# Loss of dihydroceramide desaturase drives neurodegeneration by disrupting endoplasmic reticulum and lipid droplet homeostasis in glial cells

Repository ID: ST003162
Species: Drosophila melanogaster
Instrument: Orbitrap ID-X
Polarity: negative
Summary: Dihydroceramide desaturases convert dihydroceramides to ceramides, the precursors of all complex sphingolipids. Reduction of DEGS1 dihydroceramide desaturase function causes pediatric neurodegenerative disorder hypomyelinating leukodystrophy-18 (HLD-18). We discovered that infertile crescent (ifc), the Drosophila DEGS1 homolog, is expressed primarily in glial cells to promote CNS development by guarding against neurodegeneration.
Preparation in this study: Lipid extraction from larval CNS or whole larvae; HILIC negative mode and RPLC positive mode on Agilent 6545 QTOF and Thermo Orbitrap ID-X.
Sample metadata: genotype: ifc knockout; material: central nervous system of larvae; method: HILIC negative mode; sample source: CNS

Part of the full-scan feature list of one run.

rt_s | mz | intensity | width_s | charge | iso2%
705 | 95.980 | 6.3e3 | 16 | - | -
705 | 310.935 | 5.5e3 | 10 | - | -
705 | 103.040 | 5.2e3 | 16 | - | -
705 | 180.961 | 5.0e3 | 9 | - | -
705 | 150.961 | 4.9e3 | 20 | - | -
705 | 295.406 | 4.9e3 | 10 | - | -
705 | 309.951 | 4.8e3 | 12 | - | -
705 | 230.948 | 4.6e3 | 14 | - | -
705 | 99.006 | 4.6e3 | 11 | - | -
705 | 74.991 | 4.5e3 | 14 | - | -
705 | 187.953 | 2.8e3 | 20 | - | -
705 | 180.958 | 2.8e3 | 14 | - | -
705 | 182.988 | 2.6e3 | 14 | - | -
705 | 129.019 | 2.6e3 | 18 | - | -
705 | 80.964 | 2.5e3 | 21 | - | -
705 | 94.001 | 2.5e3 | 49 | - | -
705 | 242.945 | 2.5e3 | 14 | - | -
705 | 165.973 | 2.4e3 | 12 | - | -
705 | 236.919 | 2.3e3 | 37 | - | -
705 | 150.056 | 2.2e3 | 41 | - | -
705 | 73.726 | 2.1e3 | 10 | - | -
707 | 546.828 | 2.6e4 | 14 | - | -
707 | 187.955 | 2.5e4 | 16 | - | -
707 | 355.873 | 2.1e4 | 14 | - | -
707 | 824.729 | 2.0e4 | 12 | - | -
707 | 364.878 | 1.6e4 | 18 | - | -
707 | 204.971 | 1.5e4 | 14 | - | -
707 | 314.900 | 1.5e4 | 14 | - | -
707 | 296.920 | 1.2e4 | 14 | - | -
707 | 105.936 | 1.1e4 | 269 | - | -
707 | 227.948 | 1.1e4 | 16 | - | -
707 | 359.892 | 1.0e4 | 14 | - | -
707 | 270.943 | 7.8e3 | 14 | - | -
707 | 536.817 | 7.4e3 | 12 | - | -
707 | 500.827 | 7.0e3 | 16 | - | -
707 | 840.703 | 6.8e3 | 12 | - | -
707 | 348.387 | 6.4e3 | 12 | 2 | -
707 | 269.959 | 6.4e3 | 14 | - | -
707 | 91.040 | 6.3e3 | 199 | - | -
707 | 334.883 | 6.2e3 | 12 | - | -
707 | 206.950 | 5.9e3 | 14 | - | -
707 | 356.904 | 5.9e3 | 14 | - | -
707 | 368.385 | 5.9e3 | 9 | 2 | -
707 | 147.961 | 5.3e3 | 16 | - | -
707 | 131.968 | 5.2e3 | 5 | - | -
707 | 521.823 | 5.0e3 | 10 | - | -
707 | 168.973 | 4.8e3 | 14 | - | -
707 | 376.907 | 4.4e3 | 12 | - | -
707 | 118.041 | 3.8e3 | 18 | - | -
707 | 182.005 | 3.6e3 | 12 | - | -
707 | 468.857 | 3.5e3 | 14 | - | -
707 | 294.890 | 3.4e3 | 10 | - | -
707 | 162.982 | 3.4e3 | 18 | - | -
707 | 84.990 | 3.3e3 | 19 | - | -
707 | 145.983 | 3.3e3 | 18 | - | -
707 | 266.914 | 3.2e3 | 10 | - | -
707 | 381.855 | 2.8e3 | 20 | - | -
707 | 908.714 | 2.8e3 | 9 | - | -
707 | 158.082 | 2.8e3 | 27 | - | -
707 | 590.816 | 2.7e3 | 14 | - | -
707 | 416.898 | 2.6e3 | 9 | - | -
707 | 269.901 | 2.6e3 | 14 | - | -
707 | 163.993 | 2.4e3 | 23 | - | -
707 | 149.978 | 2.0e3 | 14 | - | -
708 | 98.025 | 1.5e4 | 7 | - | -
708 | 430.851 | 9.1e3 | 9 | - | -
708 | 718.764 | 8.8e3 | 16 | - | -
708 | 470.844 | 7.3e3 | 16 | - | -
708 | 98.022 | 7.2e3 | 18 | - | -
708 | 95.025 | 5.7e3 | 14 | - | -
708 | 652.792 | 5.3e3 | 16 | - | -
708 | 76.970 | 5.2e3 | 20 | - | -
708 | 665.781 | 5.1e3 | 18 | - | -
708 | 250.940 | 4.3e3 | 12 | - | -
708 | 579.813 | 4.0e3 | 16 | - | -
708 | 118.951 | 2.3e3 | 23 | - | -
708 | 187.097 | 2.3e3 | 48 | - | -
708 | 526.830 | 2.2e3 | 7 | - | -
708 | 107.933 | 2.2e3 | 21 | - | -
708 | 434.836 | 2.1e3 | 31 | - | -
708 | 446.824 | 2.0e3 | 18 | - | -
708 | 108.045 | 2.0e3 | 9 | - | -
710 | 173.495 | 1.1e4 | 13 | - | -
710 | 134.047 | 9.5e3 | 7 | - | -
710 | 116.072 | 6.0e3 | 11 | - | -
710 | 116.928 | 5.5e3 | 11 | - | -
710 | 111.020 | 4.3e3 | 16 | - | -
710 | 453.852 | 3.9e3 | 18 | - | -
710 | 136.040 | 3.0e3 | 56 | - | -
710 | 446.847 | 2.9e3 | 13 | - | -
712 | 106.041 | 3.2e3 | 7 | - | -
712 | 508.838 | 2.3e3 | 16 | - | -
714 | 157.052 | 7.8e3 | 16 | - | -
716 | 125.900 | 5.2e3 | 11 | - | -
719 | 116.072 | 6.8e3 | 21 | - | -
719 | 95.025 | 6.7e3 | 33 | - | -
719 | 109.041 | 4.2e3 | 11 | - | -
721 | 128.035 | 2.2e4 | 10 | - | -
721 | 148.040 | 8.6e3 | 24 | - | -
721 | 135.045 | 8.0e3 | 26 | - | -
